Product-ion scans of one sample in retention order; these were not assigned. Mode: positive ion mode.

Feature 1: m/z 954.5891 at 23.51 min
mz,intensity
163.058,179
261.218,195
333.250,150
335.258,680
336.267,148
595.473,122
596.477,89
613.483,999
614.498,476
615.490,105

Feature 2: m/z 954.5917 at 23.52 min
mz,intensity
163.059,176
261.220,130
333.238,133
335.259,777
336.268,133
337.270,141
338.280,93
595.457,211
613.484,999
614.500,382

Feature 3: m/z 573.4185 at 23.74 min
mz,intensity
105.071,106
109.103,235
111.083,147
127.112,394
161.133,618
162.136,114
201.161,510
219.175,999
220.178,201
237.186,510

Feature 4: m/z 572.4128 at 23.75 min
mz,intensity
109.101,311
111.082,159
127.112,479
159.117,123
161.132,382
201.162,476
202.170,127
219.174,999
220.178,194
237.184,568

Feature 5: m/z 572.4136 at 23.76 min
mz,intensity
109.101,361
111.081,143
127.110,373
159.114,141
161.131,398
201.164,405
202.167,110
219.173,999
220.175,156
237.183,516

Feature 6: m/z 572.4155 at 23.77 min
mz,intensity
109.101,329
111.079,171
127.110,370
159.117,173
161.130,482
201.163,596
202.163,100
219.175,999
220.177,191
237.183,606

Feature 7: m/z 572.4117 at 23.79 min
mz,intensity
95.081,134
109.100,252
111.081,242
127.111,331
145.099,151
159.116,133
161.131,362
201.165,636
219.174,999
237.186,625

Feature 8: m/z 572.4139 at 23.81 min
mz,intensity
93.069,113
109.101,234
111.083,168
127.110,354
159.115,126
161.132,305
201.164,501
219.175,999
220.178,189
237.184,509

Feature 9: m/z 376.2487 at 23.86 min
mz,intensity
209.124,457
219.153,331
292.221,702
293.179,781
294.181,364
302.182,999
358.287,437

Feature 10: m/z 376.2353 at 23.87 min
mz,intensity
209.124,403
210.117,346
292.210,664
293.183,806
294.187,437
302.189,999
303.184,341

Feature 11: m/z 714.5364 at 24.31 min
mz,intensity
262.254,335
504.476,118
504.574,94
516.469,464
517.471,264
534.485,999
535.488,251
696.536,621
697.549,303
698.532,109

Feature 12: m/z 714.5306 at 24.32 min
mz,intensity
262.253,571
263.250,98
504.476,147
516.473,593
517.476,210
534.487,999
535.496,381
696.539,718
697.538,310
698.545,80

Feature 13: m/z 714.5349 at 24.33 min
mz,intensity
262.247,549
504.479,133
516.477,659
517.480,361
518.507,208
534.487,999
534.643,92
535.484,411
696.542,928
697.536,342

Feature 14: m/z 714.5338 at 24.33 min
mz,intensity
245.224,119
262.251,546
280.266,126
516.477,766
517.482,325
518.481,139
534.488,999
535.494,358
696.543,897
697.537,271

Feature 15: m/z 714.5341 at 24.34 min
mz,intensity
262.251,461
263.251,226
504.478,115
516.468,571
517.481,213
518.490,133
534.485,999
535.486,290
696.544,593
697.536,339

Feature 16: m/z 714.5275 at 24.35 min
mz,intensity
262.253,452
504.478,105
516.478,541
517.476,226
518.495,83
534.482,999
535.487,460
536.491,96
696.535,714
697.535,306

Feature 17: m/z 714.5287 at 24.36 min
mz,intensity
262.249,302
262.288,320
504.480,165
516.472,631
517.485,193
518.492,108
534.488,999
535.493,540
696.544,686
697.537,393

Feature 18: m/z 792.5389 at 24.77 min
mz,intensity
161.123,96
261.220,340
333.242,127
335.257,999
336.264,388
337.273,101
596.470,82
613.482,337
613.530,347
614.481,258

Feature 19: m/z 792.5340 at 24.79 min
mz,intensity
259.207,126
261.224,96
333.231,79
335.258,999
336.262,244
337.280,123
595.482,102
596.487,108
613.482,353
614.498,203

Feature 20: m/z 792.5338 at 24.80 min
mz,intensity
259.209,69
261.220,136
333.242,117
335.256,999
336.262,160
337.269,162
595.471,189
613.479,340
614.476,280
614.541,154

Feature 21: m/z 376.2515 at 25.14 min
mz,intensity
209.132,76
275.183,49
292.199,49
293.199,118
302.188,100
303.179,54
376.256,999

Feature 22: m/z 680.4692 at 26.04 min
mz,intensity
551.329,115
607.389,357
608.406,138
663.455,999
664.457,427
664.646,54
665.472,81

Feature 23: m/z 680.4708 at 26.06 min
mz,intensity
151.116,55
551.329,110
607.395,352
608.403,167
663.445,999
664.378,54
664.476,238
664.646,58
665.445,110
665.495,95

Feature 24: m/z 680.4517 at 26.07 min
mz,intensity
551.324,223
552.340,85
607.392,438
608.401,167
609.414,46
663.451,999
663.669,44
664.450,488
664.581,105
665.435,156

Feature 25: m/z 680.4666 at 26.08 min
mz,intensity
551.329,166
607.385,335
608.410,173
609.388,99
663.454,999
663.672,49
664.457,454
664.612,74
665.466,157
666.437,45

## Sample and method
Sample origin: Eremophila canaliculata
Acquired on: micrOTOF-Q II
Phylogenetic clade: h12
Setting: eremean
Material: leaf extract
Dataset: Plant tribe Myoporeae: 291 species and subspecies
